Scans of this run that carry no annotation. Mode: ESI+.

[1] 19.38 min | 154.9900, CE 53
72.9376 100%
114.0922 89%
111.0924 88%
106.1189 86%
105.0464 84%
59.9191 77%
62.9474 70%
53.0190 70%

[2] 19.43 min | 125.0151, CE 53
125.0158 100%
96.0685 53%

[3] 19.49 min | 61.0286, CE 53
61.0289 100%
58.6644 10%

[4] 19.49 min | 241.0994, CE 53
127.0127 100%
128.0159 62%
241.1001 19%
129.0661 14%
130.0738 13%
91.0122 11%
61.9740 10%

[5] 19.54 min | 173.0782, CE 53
86.0968 100%
173.0801 40%
111.8608 36%
91.9519 36%
99.8889 36%
53.0030 35%

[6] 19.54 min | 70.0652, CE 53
70.0654 100%
65.9983 2%
52.7978 2%

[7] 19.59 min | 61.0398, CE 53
61.0401 100%
53.5017 1%
55.4158 1%
58.7202 1%

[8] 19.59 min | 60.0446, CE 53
60.0561 100%
60.0812 30%
60.0448 22%

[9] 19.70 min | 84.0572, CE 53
56.0499 100%
57.0534 20%

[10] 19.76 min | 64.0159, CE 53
64.0185 100%
50.3730 63%
50.9138 62%
54.6072 58%

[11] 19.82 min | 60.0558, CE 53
60.0561 100%
60.0813 34%
60.0449 25%

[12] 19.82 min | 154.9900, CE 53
72.9375 100%
110.9482 62%
114.0916 58%

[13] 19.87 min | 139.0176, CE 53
56.9651 100%
92.1108 85%
70.0657 60%
133.1475 55%
56.9742 46%

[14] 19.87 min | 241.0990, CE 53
128.0159 100%
127.0127 92%
241.1008 32%
239.1765 15%
70.9413 14%
69.0823 14%
56.0503 13%

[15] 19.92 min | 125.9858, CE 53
73.8186 100%
62.8959 87%

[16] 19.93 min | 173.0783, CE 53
86.0967 100%
173.0799 87%
90.0116 79%
79.9248 69%
69.0702 57%

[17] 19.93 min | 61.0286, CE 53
61.0289 100%
57.6911 8%

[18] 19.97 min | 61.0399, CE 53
61.0401 100%
61.0845 3%

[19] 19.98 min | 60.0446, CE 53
60.0561 100%
60.0812 27%
60.0449 20%

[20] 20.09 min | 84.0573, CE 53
56.0501 100%
55.0548 15%

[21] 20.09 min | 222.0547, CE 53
56.9653 100%
134.9970 55%
116.9864 52%
98.9757 44%
158.0131 20%
153.0075 12%
71.9522 8%
140.0022 7%
176.0236 5%

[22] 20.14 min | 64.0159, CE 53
54.1566 100%
57.8584 96%
64.0189 92%
53.2914 78%
52.8378 74%
54.2544 70%

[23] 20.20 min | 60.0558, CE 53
60.0561 100%
60.0813 27%
60.0449 25%

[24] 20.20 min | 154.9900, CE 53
72.9374 100%
91.9500 87%
106.1054 60%

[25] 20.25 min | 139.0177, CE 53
56.9653 100%
76.1686 26%
86.0688 25%
94.6995 25%
77.8316 23%

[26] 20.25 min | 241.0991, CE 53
127.0128 100%
128.0161 93%
241.1005 28%
94.7530 17%
88.8376 16%
65.4399 13%
94.7596 13%
50.1364 13%
52.1866 12%

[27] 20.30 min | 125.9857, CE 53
84.2327 100%
86.2201 95%
63.2993 93%
75.3293 81%
55.3383 81%
60.5036 74%

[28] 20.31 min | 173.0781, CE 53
86.0967 100%
173.0791 63%
123.2520 58%
109.3984 53%
83.3428 48%
78.7018 45%
65.2430 43%

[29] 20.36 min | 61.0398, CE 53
61.0401 100%
52.2691 1%

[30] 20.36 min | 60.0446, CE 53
60.0561 100%
60.0813 27%
60.0449 23%

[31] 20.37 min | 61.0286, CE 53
61.0289 100%
51.8691 9%

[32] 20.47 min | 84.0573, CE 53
56.0499 100%
64.2310 18%
61.8634 17%
54.8123 17%
52.2099 15%
61.7055 15%

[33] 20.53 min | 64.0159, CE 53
64.0187 100%
56.3913 85%
57.4899 74%
52.8219 70%
51.8348 68%

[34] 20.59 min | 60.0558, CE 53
60.0561 100%
60.0813 29%
60.0449 24%

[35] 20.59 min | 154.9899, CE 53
72.9375 100%
142.1602 79%
69.9563 77%

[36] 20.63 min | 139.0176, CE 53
56.9652 100%
91.9500 81%
74.3581 62%

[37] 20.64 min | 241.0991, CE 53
128.0162 100%
127.0127 71%
241.0995 30%
214.0622 21%
105.8465 19%
209.0616 18%
125.8552 17%

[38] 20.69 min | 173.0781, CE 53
86.0967 100%
173.0796 86%
102.6569 60%
72.8766 58%
132.6453 51%
99.4909 50%

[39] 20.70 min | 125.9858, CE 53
91.9496 100%
96.1198 83%

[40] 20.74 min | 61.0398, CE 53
61.0401 100%
54.7396 1%
58.4463 1%

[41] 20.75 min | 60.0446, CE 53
60.0561 100%
60.0812 27%
60.0449 22%

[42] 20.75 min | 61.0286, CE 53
61.0288 100%
53.1290 9%

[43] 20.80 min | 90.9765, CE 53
73.2121 100%
58.8397 97%
85.3301 96%
64.3583 88%
58.8442 85%
52.4621 82%

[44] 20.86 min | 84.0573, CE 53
56.0500 100%
74.0967 25%

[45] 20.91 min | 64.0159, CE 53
64.0185 100%
62.3332 73%

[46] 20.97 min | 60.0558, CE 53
60.0561 100%
60.0813 23%
60.0449 21%

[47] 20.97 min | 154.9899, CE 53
72.9372 100%
54.0344 68%
128.0187 53%
56.0858 38%

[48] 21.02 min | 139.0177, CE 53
91.9513 100%
62.5817 81%
91.8189 79%

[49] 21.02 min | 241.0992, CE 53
127.0128 100%
128.0163 100%
241.1009 41%
219.8582 17%

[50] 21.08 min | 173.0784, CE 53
86.0967 100%
91.9498 84%
173.0789 69%
84.9212 54%

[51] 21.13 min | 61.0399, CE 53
61.0401 100%
52.0016 1%

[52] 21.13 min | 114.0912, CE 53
114.0915 100%
87.6723 17%

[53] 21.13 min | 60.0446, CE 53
60.0561 100%
60.0812 26%
60.0449 21%

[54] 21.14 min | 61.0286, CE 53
56.6401 100%

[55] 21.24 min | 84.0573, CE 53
56.0500 100%
56.2652 18%
62.5334 18%
72.6310 17%
60.0932 16%
68.7393 16%
70.7535 15%
51.1011 13%

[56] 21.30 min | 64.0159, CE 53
64.0181 100%
53.5132 81%
57.3668 74%

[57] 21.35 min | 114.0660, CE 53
114.0666 100%
68.0499 12%

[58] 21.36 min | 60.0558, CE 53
60.0561 100%
60.0812 29%
60.0448 21%

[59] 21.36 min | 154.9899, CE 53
114.0916 100%
78.2399 100%
87.0431 91%
97.7342 90%
59.5385 76%
60.1081 75%

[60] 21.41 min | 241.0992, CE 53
128.0158 100%
127.0128 85%
241.1006 32%
223.0909 26%
172.1809 17%

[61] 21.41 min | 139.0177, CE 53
92.1108 100%
93.5476 96%
91.5096 92%
56.9654 89%

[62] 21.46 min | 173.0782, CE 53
86.0969 100%
173.0803 96%
107.5798 51%
93.1942 46%
166.4922 43%
55.2973 43%

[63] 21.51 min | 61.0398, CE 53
61.0401 100%
61.0845 2%

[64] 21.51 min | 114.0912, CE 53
114.0918 100%
68.0499 19%

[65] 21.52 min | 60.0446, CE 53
60.0561 100%
60.0813 28%
60.0449 24%

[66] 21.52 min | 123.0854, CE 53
80.0498 100%
96.0447 90%
97.0783 23%
78.0343 20%

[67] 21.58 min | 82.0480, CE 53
79.4419 100%

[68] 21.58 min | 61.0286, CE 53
61.0289 100%
57.5725 9%
55.0803 9%
53.8617 9%
57.9243 8%

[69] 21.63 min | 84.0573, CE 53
56.0500 100%
74.0501 25%

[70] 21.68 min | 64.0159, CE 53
64.0186 100%
58.7073 59%
51.9555 59%
54.1828 58%
58.9094 58%
58.5080 55%
51.5352 55%
58.3989 55%
54.4549 54%
56.3907 54%
61.0509 54%
59.5248 53%
52.8848 52%
53.7677 51%
52.0500 50%
59.0564 49%
59.2234 49%
52.5665 48%

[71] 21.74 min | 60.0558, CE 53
60.0561 100%
60.0812 25%
60.0449 23%

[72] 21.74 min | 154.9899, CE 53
112.9823 100%
114.0920 99%
72.9374 92%

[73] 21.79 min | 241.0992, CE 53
128.0161 100%
127.0128 67%
241.1012 20%
88.0634 13%
97.0248 12%

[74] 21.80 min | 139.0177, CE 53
92.1105 100%
51.6108 88%
91.8266 82%
58.7079 81%
105.3074 78%
81.5555 76%

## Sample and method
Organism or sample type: Rattus norvegicus
Acquired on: Thermo Q Exactive Orbitrap
Study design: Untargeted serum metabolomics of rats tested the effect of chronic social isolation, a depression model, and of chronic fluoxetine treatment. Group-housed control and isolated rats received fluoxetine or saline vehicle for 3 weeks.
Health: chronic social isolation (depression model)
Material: serum
Treatment: vehicle (saline)
Time: 3 weeks treatment
Sample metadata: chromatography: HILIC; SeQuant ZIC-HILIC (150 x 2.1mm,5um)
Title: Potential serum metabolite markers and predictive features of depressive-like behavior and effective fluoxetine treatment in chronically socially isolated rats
